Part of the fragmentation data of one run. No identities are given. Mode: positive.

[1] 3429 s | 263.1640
> 60 %: [163.009 / 161.924]
25–60 %: [218.997 / 160.994 / 145.012]
5–25 %: [245.941 / 244.903 / 232.871 / 218.238 / 217.851 / 217.197 / 216.865 / 215.036 / 178.792 / 172.946 / 171.965 / 148.986 / 125.003 / 122.968 / 121.054 / 81.070 / 56.989]

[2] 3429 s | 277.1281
> 60 %: [235.180]
25–60 %: [157.001]
5–25 %: [259.149 / 234.819 / 221.016 / 202.948 / 189.177 / 182.856 / 179.114 / 177.110 / 175.093 / 171.139 / 160.980 / 159.013 / 147.069 / 144.969 / 137.178 / 132.980 / 131.084 / 123.051 / 98.992 / 57.007]

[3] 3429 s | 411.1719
> 60 %: [326.963]
25–60 %: [369.254 / 327.346 / 273.076 / 244.994 / 230.991 / 228.797]
5–25 %: [375.434 / 368.860 / 366.258 / 319.247 / 317.016 / 289.083 / 281.155 / 272.765 / 263.927 / 262.811 / 244.054 / 218.925 / 217.048 / 175.019 / 82.970]

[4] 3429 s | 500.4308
> 60 %: [74.081]
5–25 %: [323.745 / 310.959 / 303.309 / 272.054 / 229.213 / 202.969 / 185.019 / 102.007]
≤ 5 %: [478.099 / 403.265 / 332.898 / 316.849 / 277.117 / 252.311 / 232.940 / 208.996 / 157.991 / 149.051 / 129.986 / 100.944 / 71.972]

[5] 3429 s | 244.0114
> 60 %: [159.902]
25–60 %: [215.958 / 112.003 / 83.021 / 55.011]
5–25 %: [233.964 / 231.975 / 213.986 / 169.980 / 162.010 / 157.858 / 131.978 / 129.931 / 116.993 / 102.963 / 84.951 / 72.954 / 57.990]
≤ 5 %: [188.043 / 185.998 / 142.033 / 133.953]

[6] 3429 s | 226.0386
> 60 %: [54.938]
25–60 %: [83.090]
5–25 %: [72.999]
≤ 5 %: [209.163 / 171.073 / 123.054 / 121.068 / 111.069 / 109.052 / 107.136 / 100.090 / 97.049 / 95.022 / 84.940 / 81.063 / 69.071 / 56.946 / 42.927]

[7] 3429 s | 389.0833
> 60 %: [227.085 / 129.021 / 91.052]
25–60 %: [371.030 / 355.963 / 314.959 / 248.047 / 241.013 / 228.949 / 223.024 / 167.101 / 164.008 / 149.007 / 111.112]
5–25 %: [342.819 / 299.225 / 281.200 / 242.151 / 227.962 / 220.060 / 146.878 / 129.930]

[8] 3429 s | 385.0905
> 60 %: [129.044]
25–60 %: [355.085 / 147.042 / 111.016 / 100.986]
5–25 %: [285.289 / 284.851 / 247.101 / 246.075 / 242.056 / 228.051 / 227.100 / 226.058 / 222.010 / 220.915 / 218.949 / 167.024 / 150.000 / 90.981 / 73.029 / 70.937 / 56.991]

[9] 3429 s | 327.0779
> 60 %: [238.994 / 221.035]
25–60 %: [224.998]
5–25 %: [99.066 / 91.030 / 73.038]
≤ 5 %: [310.005 / 263.731 / 252.160 / 242.974 / 240.112 / 233.998 / 229.025 / 227.022 / 213.929 / 213.255 / 176.091 / 153.967 / 151.952 / 102.953 / 70.974 / 69.049]

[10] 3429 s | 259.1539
> 60 %: [217.196 / 129.137 / 111.061 / 100.986 / 98.992]
25–60 %: [231.170 / 214.888 / 212.976 / 203.180 / 175.142 / 159.060 / 157.011 / 148.990 / 147.018 / 123.097 / 107.025 / 105.058 / 95.054 / 93.044 / 83.042 / 57.016 / 54.914]

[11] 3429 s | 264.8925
> 60 %: [163.008 / 56.974]
25–60 %: [247.053 / 229.176 / 197.874 / 191.006 / 185.997 / 181.022 / 177.123 / 160.886 / 148.907 / 137.171 / 135.162 / 131.142 / 93.010]
5–25 %: [259.823 / 241.893 / 223.257 / 222.917 / 220.184 / 159.024 / 109.116]

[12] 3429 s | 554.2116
> 60 %: [223.083]
25–60 %: [371.135 / 357.085 / 301.048 / 299.063 / 296.976 / 241.139 / 240.829 / 240.150 / 226.970 / 220.966]
5–25 %: [413.237 / 372.162 / 355.242 / 354.900 / 282.883 / 239.103 / 229.014 / 228.194 / 226.023 / 225.143 / 222.048]

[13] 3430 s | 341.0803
> 60 %: [99.031 / 91.069]
25–60 %: [72.943]
5–25 %: [325.110 / 54.933]
≤ 5 %: [295.171 / 280.892 / 269.157 / 245.982 / 245.024 / 238.936 / 225.200 / 218.029 / 211.088 / 163.096 / 123.018 / 117.136 / 105.109 / 99.977 / 93.076 / 83.115 / 67.010]

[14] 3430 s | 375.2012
> 60 %: [99.096]
25–60 %: [286.968]
5–25 %: [358.952 / 357.352 / 302.925 / 289.021 / 273.133 / 270.049 / 269.203 / 251.766 / 248.981 / 233.865 / 223.837 / 203.068 / 190.967 / 143.026 / 92.944 / 90.970 / 88.992 / 86.067 / 81.003 / 73.020]

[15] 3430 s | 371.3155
> 60 %: [286.910 / 91.106 / 73.049]
25–60 %: [357.082 / 285.914 / 284.958 / 128.965]
5–25 %: [355.098 / 302.886 / 301.004 / 270.977 / 187.169 / 151.075 / 149.159 / 148.027 / 130.070 / 112.079 / 111.028 / 102.050 / 101.104 / 93.065 / 74.949]

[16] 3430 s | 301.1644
> 60 %: [255.070 / 241.973]
25–60 %: [283.003 / 260.070 / 227.101 / 126.026 / 54.932]
5–25 %: [273.226 / 256.852 / 218.931 / 216.085 / 214.871 / 213.031 / 211.146 / 210.836 / 187.026 / 173.166 / 159.048 / 133.133 / 99.072 / 70.973 / 56.977]

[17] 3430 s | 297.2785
> 60 %: [226.993]
25–60 %: [225.087]
5–25 %: [283.046 / 280.955 / 229.047 / 226.099 / 111.071 / 97.038 / 93.057 / 90.996 / 83.009 / 81.096 / 74.972 / 72.963 / 71.061 / 69.078 / 57.058 / 54.927]
≤ 5 %: [152.975 / 135.069 / 91.910 / 73.913]

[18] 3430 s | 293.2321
> 60 %: [101.082]
5–25 %: [275.121 / 249.229 / 209.068 / 181.144 / 162.981 / 149.059 / 123.081 / 84.989 / 68.996 / 58.938 / 57.001]
≤ 5 %: [223.115 / 194.967 / 192.917 / 153.039 / 144.941 / 135.102 / 130.984 / 111.087 / 81.107 / 70.989]

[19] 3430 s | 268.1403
> 60 %: [211.164]
25–60 %: [245.068 / 195.099 / 99.061]
5–25 %: [251.314 / 250.848 / 240.122 / 238.105 / 223.212 / 209.995 / 207.805 / 206.166 / 204.089 / 185.969 / 174.967 / 165.940 / 150.136 / 147.135 / 109.039 / 95.053 / 83.038 / 58.976]

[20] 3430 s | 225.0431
> 60 %: [149.953 / 148.940 / 139.953]
25–60 %: [118.020 / 93.022 / 77.893 / 72.954]
5–25 %: [209.966 / 209.066 / 197.937 / 196.095 / 177.959 / 168.135 / 153.899 / 136.062 / 122.130 / 93.936 / 91.944 / 91.073 / 86.044 / 74.986 / 74.004]

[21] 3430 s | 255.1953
> 60 %: [57.059]
25–60 %: [230.950 / 199.185 / 142.041 / 135.079 / 109.106 / 98.946 / 83.080 / 71.048 / 68.989]
5–25 %: [237.067 / 156.977 / 139.033 / 125.041 / 123.101 / 121.120 / 114.010 / 107.077 / 93.008 / 88.125 / 84.994 / 81.036]

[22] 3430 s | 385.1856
> 60 %: [245.027 / 226.005 / 225.058 / 219.055]
25–60 %: [300.068 / 263.031 / 240.004 / 238.992 / 222.099 / 221.171 / 166.992 / 163.024 / 91.068]
5–25 %: [299.051 / 296.084 / 228.081 / 168.009 / 149.992 / 148.938 / 144.992 / 73.997 / 72.989]

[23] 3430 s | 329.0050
> 60 %: [149.040 / 91.024]
25–60 %: [241.061 / 223.061 / 99.028]
5–25 %: [311.907 / 288.936 / 283.821 / 270.010 / 249.129 / 239.891 / 239.279 / 235.140 / 230.989 / 227.116 / 224.933 / 217.072 / 175.900 / 137.995 / 85.015 / 83.110 / 56.947]

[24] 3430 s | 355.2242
> 60 %: [284.955 / 72.988]
25–60 %: [90.998]
5–25 %: [268.909]
≤ 5 %: [339.009 / 337.180 / 302.942 / 266.784 / 198.923 / 191.033 / 165.959 / 154.894 / 145.011 / 113.141 / 100.906 / 94.924 / 87.070 / 84.951 / 74.924 / 71.046 / 67.035 / 56.936]

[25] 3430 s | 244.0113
> 60 %: [161.932]
25–60 %: [218.021 / 115.060 / 69.027]
5–25 %: [235.971 / 234.070 / 215.992 / 171.911 / 163.963 / 162.986 / 160.924 / 159.843 / 145.888 / 144.947 / 136.014 / 133.899 / 131.882 / 118.949 / 113.903 / 111.998 / 111.048 / 57.905]

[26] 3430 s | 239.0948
> 60 %: [222.006]
25–60 %: [216.892 / 212.027 / 198.053 / 194.008 / 158.043 / 92.106 / 90.995 / 88.971 / 73.005]
5–25 %: [196.953 / 166.945 / 117.063 / 104.959 / 98.997 / 95.079 / 80.974 / 72.028 / 67.923 / 56.995 / 54.982 / 44.952]

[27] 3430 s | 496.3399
> 60 %: [184.092 / 104.098]
5–25 %: [478.290 / 86.032]
≤ 5 %: [461.784 / 461.482 / 460.225 / 393.001 / 377.166 / 372.138 / 340.345 / 337.932 / 324.085 / 323.156 / 313.267 / 267.110 / 258.150 / 227.136 / 88.939 / 86.980 / 71.002 / 57.002]

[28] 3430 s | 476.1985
> 60 %: [372.143 / 302.013 / 300.907 / 300.073 / 299.126 / 242.039 / 240.959 / 240.042 / 225.925 / 224.060 / 223.137 / 149.951]
25–60 %: [371.174 / 370.022 / 298.084 / 297.053 / 295.943 / 295.257 / 220.996 / 169.061 / 166.885 / 148.973]

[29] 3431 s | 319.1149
> 60 %: [99.012]
25–60 %: [120.961]
5–25 %: [308.878 / 301.262 / 291.076 / 274.138 / 259.141 / 253.955 / 225.214 / 224.812 / 216.766 / 215.011 / 172.142 / 162.981 / 150.858 / 147.027 / 122.941 / 113.089 / 95.040 / 74.907 / 70.967 / 56.948]

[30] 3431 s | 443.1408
> 60 %: [203.093]
25–60 %: [185.069]
5–25 %: [139.146 / 71.079 / 56.958]
≤ 5 %: [315.313 / 240.079 / 239.264 / 222.009 / 221.054 / 204.971 / 167.032 / 157.096 / 149.033 / 121.089 / 97.118 / 81.097]

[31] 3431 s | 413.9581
> 60 %: [249.023 / 216.032]
25–60 %: [386.114 / 370.028 / 359.791 / 357.845 / 354.942 / 344.674 / 331.879 / 322.005 / 313.947 / 299.708 / 285.066 / 273.094 / 269.888 / 256.158 / 253.929 / 225.805 / 142.851 / 140.114 / 114.970 / 74.099]

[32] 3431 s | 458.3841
> 60 %: [127.071]
25–60 %: [440.224 / 203.193 / 199.061 / 181.169 / 88.089]
5–25 %: [395.188 / 387.316 / 337.081 / 336.403 / 325.837 / 297.144 / 256.208 / 246.842 / 210.209 / 198.091 / 187.201 / 184.941 / 169.158 / 140.930 / 108.900 / 86.114]

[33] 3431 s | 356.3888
> 60 %: [285.916 / 91.049]
25–60 %: [284.971 / 249.273 / 72.983]
5–25 %: [303.952 / 303.228 / 269.988 / 252.997 / 207.011 / 178.032 / 166.975 / 161.031 / 142.166 / 96.946 / 93.124 / 92.052 / 85.094 / 70.989 / 69.059 / 57.891 / 57.022]

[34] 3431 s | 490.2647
> 60 %: [98.988]
25–60 %: [424.905 / 420.016 / 371.263]
5–25 %: [473.065 / 472.187 / 448.372 / 445.205 / 430.827 / 430.074 / 412.034 / 400.263 / 374.952 / 357.988 / 357.277 / 301.832 / 239.015 / 174.140 / 100.043 / 85.945 / 84.061 / 70.019]

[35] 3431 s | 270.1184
> 60 %: [98.999]
25–60 %: [158.031 / 100.049 / 57.050]
5–25 %: [253.214 / 235.096 / 234.226 / 227.945 / 225.851 / 207.902 / 200.118 / 197.892 / 197.102 / 192.060 / 155.012 / 132.115 / 83.051 / 81.018 / 70.993 / 68.937 / 59.038 / 57.981]

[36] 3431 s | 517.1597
> 60 %: [239.066 / 224.918 / 221.074]
25–60 %: [90.985 / 73.022]
5–25 %: [487.574 / 481.233 / 427.755 / 358.879 / 358.264 / 355.047 / 336.169 / 313.250 / 303.231 / 284.908 / 283.160 / 240.080 / 229.130 / 226.966 / 167.096 / 148.870 / 101.987]

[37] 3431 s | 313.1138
> 60 %: [91.009]
25–60 %: [225.096 / 149.974 / 148.972 / 91.996 / 81.070 / 54.901]
5–25 %: [225.999 / 99.004]
≤ 5 %: [242.047 / 227.769 / 227.211 / 224.107 / 222.024 / 153.061 / 125.019 / 111.111 / 97.106 / 95.122 / 79.087 / 72.899 / 57.072]

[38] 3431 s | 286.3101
> 60 %: [218.958 / 162.863]
25–60 %: [245.009 / 216.932 / 161.014 / 144.946 / 56.897]
5–25 %: [269.035 / 263.149 / 262.802 / 243.960 / 225.990 / 215.062 / 189.002 / 178.987 / 173.037 / 159.842 / 111.081 / 86.041 / 84.992 / 71.088 / 68.992]

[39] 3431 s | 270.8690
> 60 %: [142.057 / 57.084]
25–60 %: [243.089 / 229.081 / 211.022 / 200.836 / 200.002 / 196.953 / 150.915 / 130.104 / 99.061 / 88.017 / 85.007 / 83.081 / 81.114 / 58.003 / 54.996]
5–25 %: [244.039 / 227.788 / 202.217 / 169.018 / 94.976]

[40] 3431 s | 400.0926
> 60 %: [258.940 / 198.985]
25–60 %: [357.965 / 277.036 / 200.173 / 143.062 / 128.934 / 111.034 / 98.928 / 88.070 / 85.076 / 71.063 / 57.051]
5–25 %: [382.055 / 371.426 / 240.856 / 228.965 / 215.254 / 213.930 / 102.076 / 83.117 / 71.885]

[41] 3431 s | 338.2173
> 60 %: [101.037]
25–60 %: [69.054]
5–25 %: [303.141 / 302.217 / 275.198 / 264.066 / 259.834 / 256.266 / 251.046 / 249.986 / 227.098 / 226.011 / 214.951 / 195.972 / 171.110 / 163.985 / 162.982 / 119.040 / 109.011 / 94.979 / 88.066 / 58.977]

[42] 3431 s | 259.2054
> 60 %: [217.007]
25–60 %: [215.038 / 175.098 / 159.034 / 121.028 / 116.982 / 111.069 / 109.077 / 101.111 / 99.018]
5–25 %: [231.269 / 212.973 / 203.114 / 197.117 / 160.976 / 144.945 / 129.001 / 122.985 / 95.074 / 80.943 / 56.927 / 54.962]

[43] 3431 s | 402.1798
> 60 %: [226.047 / 225.000 / 98.998]
25–60 %: [300.065 / 296.086 / 240.136 / 239.138 / 222.109 / 221.053 / 100.052]
5–25 %: [314.124 / 299.029 / 294.960 / 227.999 / 227.119 / 171.061 / 168.021 / 166.964 / 149.954 / 149.031 / 91.025 / 73.041]

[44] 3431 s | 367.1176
> 60 %: [244.007]
25–60 %: [225.986]
5–25 %: [367.115 / 262.076 / 197.081 / 84.948 / 58.905 / 56.941]
≤ 5 %: [307.307 / 305.117 / 277.025 / 249.245 / 244.763 / 201.181 / 200.157 / 199.795 / 165.079 / 143.015 / 115.059 / 83.051 / 68.956 / 55.019]

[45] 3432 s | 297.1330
> 60 %: [226.975]
25–60 %: [225.039]
5–25 %: [282.808 / 281.033 / 229.028 / 226.025 / 93.014 / 91.045 / 85.036 / 81.051 / 74.984 / 72.971 / 71.022 / 69.078 / 56.975 / 54.926]
≤ 5 %: [279.179 / 228.252 / 121.085 / 110.961 / 96.988 / 83.055]

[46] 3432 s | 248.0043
> 60 %: [164.021]
25–60 %: [220.083 / 161.898]
5–25 %: [237.882 / 219.766 / 187.951 / 177.984 / 162.972 / 160.063 / 148.951 / 145.064 / 136.033 / 127.014 / 117.945 / 115.911 / 115.099 / 112.129 / 97.033 / 89.026 / 72.995 / 69.906 / 58.936]

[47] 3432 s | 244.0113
> 60 %: [229.091 / 162.990]
25–60 %: [223.993 / 219.227 / 201.173 / 187.127 / 176.956 / 161.999 / 158.984 / 149.041 / 137.021 / 118.990 / 116.110 / 115.063 / 111.098 / 87.056 / 86.081 / 83.008 / 69.043 / 59.087 / 56.920]
5–25 %: [134.962]

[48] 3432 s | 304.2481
> 60 %: [69.022]
25–60 %: [112.944]
5–25 %: [263.016 / 262.253 / 258.056 / 244.860 / 243.891 / 233.846 / 231.039 / 216.105 / 215.040 / 207.143 / 199.165 / 175.177 / 162.938 / 159.960 / 132.090 / 117.081 / 99.095 / 81.079 / 72.953 / 55.047]

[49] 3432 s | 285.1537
> 60 %: [159.978]
25–60 %: [268.949 / 215.943]
5–25 %: [243.957 / 234.043 / 187.988 / 171.962 / 170.049 / 160.875 / 159.025 / 157.959 / 144.127 / 143.066 / 142.020 / 131.938 / 116.953 / 111.972 / 99.095 / 88.097 / 85.000 / 56.990 / 54.970]

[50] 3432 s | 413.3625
> 60 %: [301.134 / 129.007 / 84.963 / 71.047]
25–60 %: [395.423 / 371.383 / 283.340 / 232.961 / 223.134 / 202.942 / 147.077 / 111.016 / 56.999]
5–25 %: [228.072 / 226.930 / 219.090 / 158.968 / 138.070 / 119.098 / 101.024 / 71.958 / 68.899]

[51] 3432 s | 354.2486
> 60 %: [87.071]
25–60 %: [336.241 / 210.235 / 103.033 / 59.031 / 56.990]
5–25 %: [309.976 / 288.950 / 225.207 / 213.014 / 209.856 / 208.844 / 195.077 / 168.799 / 165.209 / 148.866 / 101.069 / 98.996 / 97.130 / 95.126 / 73.965 / 71.002]

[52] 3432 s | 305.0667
> 60 %: [219.164 / 163.994 / 163.021]
25–60 %: [287.047 / 262.886 / 244.888 / 216.964 / 161.033 / 144.932 / 111.086 / 94.989 / 68.923]
5–25 %: [268.907 / 263.245 / 259.000 / 227.039 / 218.758 / 173.205 / 119.072 / 111.915 / 89.036 / 85.061]

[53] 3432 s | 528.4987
> 60 %: [102.134]
5–25 %: [519.849 / 519.542 / 510.399 / 435.226 / 431.194 / 429.148 / 423.655 / 402.755 / 392.725 / 389.040 / 379.206 / 311.343 / 304.192 / 285.242 / 280.072 / 244.104 / 184.040 / 84.971]
≤ 5 %: [441.489 / 347.400 / 255.215]

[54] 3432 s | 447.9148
> 60 %: [98.899]
25–60 %: [361.863 / 321.017 / 208.878]
5–25 %: [430.934 / 430.113 / 362.399 / 361.308 / 359.946 / 344.029 / 342.915 / 318.849 / 314.862 / 210.853 / 184.219 / 148.911 / 93.017 / 92.053 / 90.964 / 74.901 / 73.949 / 73.002]

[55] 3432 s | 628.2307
> 60 %: [295.057 / 240.884 / 226.894 / 224.947 / 223.130]
25–60 %: [373.246 / 371.072 / 356.872 / 298.975 / 298.153 / 297.261 / 296.912 / 241.248 / 239.949 / 239.218 / 225.931]
5–25 %: [610.410 / 557.566 / 492.166 / 361.941 / 356.121 / 238.859]

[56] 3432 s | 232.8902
> 60 %: [218.984 / 162.889]
25–60 %: [215.172 / 195.026 / 186.983 / 178.910 / 176.900 / 160.905 / 144.919 / 84.993 / 56.952]
5–25 %: [190.990 / 175.117 / 173.027 / 158.986 / 149.114 / 135.172 / 131.038 / 123.126 / 111.033 / 69.013 / 59.073]

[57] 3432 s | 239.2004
> 60 %: [221.094 / 90.996]
25–60 %: [105.040 / 89.062 / 72.998]
5–25 %: [216.003 / 210.954 / 182.955 / 166.974 / 163.037 / 149.031 / 137.117 / 133.025 / 123.073 / 109.073 / 97.129 / 95.030 / 83.112 / 80.997 / 58.933 / 57.025 / 54.962]

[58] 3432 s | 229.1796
> 60 %: [100.064]
25–60 %: [68.989]
5–25 %: [151.018 / 123.114 / 115.001 / 114.089 / 109.082 / 108.059 / 95.099 / 83.063 / 70.904 / 67.063 / 57.007 / 54.975]
≤ 5 %: [201.015 / 172.984 / 145.100 / 141.972 / 105.033 / 99.039 / 97.103 / 80.964]

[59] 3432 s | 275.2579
> 60 %: [105.062]
25–60 %: [216.994 / 137.128 / 132.968 / 123.033]
5–25 %: [257.784 / 257.007 / 247.255 / 215.153 / 203.054 / 195.078 / 176.877 / 161.028 / 154.988 / 151.122 / 134.822 / 125.080 / 107.093 / 100.896 / 82.943 / 81.032 / 58.926]

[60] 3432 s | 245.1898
> 60 %: [162.962 / 144.965]
25–60 %: [217.011 / 160.939]
5–25 %: [235.029 / 222.149 / 221.792 / 218.982 / 215.016 / 178.902 / 171.018 / 161.952 / 159.974 / 158.914 / 114.079 / 98.981 / 86.058 / 84.043 / 83.119 / 54.916]
≤ 5 %: [176.968 / 113.092]

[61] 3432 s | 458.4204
> 60 %: [126.999]
25–60 %: [422.666 / 339.300 / 270.132 / 248.012 / 203.083 / 181.200 / 88.034]
5–25 %: [423.325 / 370.835 / 326.248 / 316.771 / 313.215 / 310.803 / 309.116 / 184.803 / 180.862 / 177.142 / 153.099 / 123.099 / 81.018 / 68.969]

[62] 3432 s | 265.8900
> 60 %: [219.935]
25–60 %: [238.063 / 224.003 / 199.075 / 197.004 / 141.950 / 97.087 / 54.993]
5–25 %: [248.918 / 242.911 / 241.035 / 191.908 / 183.888 / 171.109 / 163.891 / 162.797 / 156.833 / 149.105 / 132.082 / 129.157 / 123.052 / 86.051]

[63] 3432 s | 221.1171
> 60 %: [92.059 / 91.027 / 72.946]
25–60 %: [74.003]
5–25 %: [204.011 / 140.099 / 87.038 / 74.955]
≤ 5 %: [207.911 / 180.053 / 166.121 / 164.024 / 162.147 / 152.139 / 148.005 / 137.121 / 133.929 / 116.038 / 105.064 / 88.041 / 86.061 / 81.046]

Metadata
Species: Homo sapiens
Mass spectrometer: Orbitrap Eclipse
Material: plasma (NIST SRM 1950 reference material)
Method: MS/MS in quadrupole linear ion trap
Dataset: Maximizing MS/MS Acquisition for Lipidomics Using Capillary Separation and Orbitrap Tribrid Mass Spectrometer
